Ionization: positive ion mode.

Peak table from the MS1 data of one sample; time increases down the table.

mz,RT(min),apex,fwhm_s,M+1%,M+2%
147.952,19.27,2.8e1,19,-,-
298.084,19.27,1.1e1,6,-,-
117.976,19.28,1.7e1,10,-,-
183.966,19.28,1.3e1,10,-,-
337.812,19.28,1.3e1,7,-,-
178.994,19.28,8.1e0,11,-,-
108.962,19.28,8.1e0,8,-,-
411.774,19.28,8.1e0,9,-,-
433.744,19.28,8.1e0,7,-,-
188.983,19.28,8.1e0,8,-,-
101.093,19.28,5.1e0,13,-,-
410.770,19.30,1.1e1,11,-,-
106.991,19.30,5.1e0,8,-,-
382.841,19.32,1.3e1,11,-,-
283.855,19.32,6.1e0,6,-,-
334.844,19.32,5.1e0,9,-,-
149.956,19.33,1.2e1,7,-,-
457.735,19.33,5.1e0,6,-,-
102.962,19.35,1.3e1,7,-,-
258.881,19.35,1.2e1,13,-,-
290.891,19.35,8.1e0,4,-,-
505.707,19.35,6.1e0,9,-,-
113.962,19.37,2.1e1,6,-,-
301.859,19.37,7.1e0,5,-,-
487.738,19.38,9.8e0,7,-,-
118.942,19.40,1.0e1,13,-,-
153.128,19.40,7.1e0,5,-,-
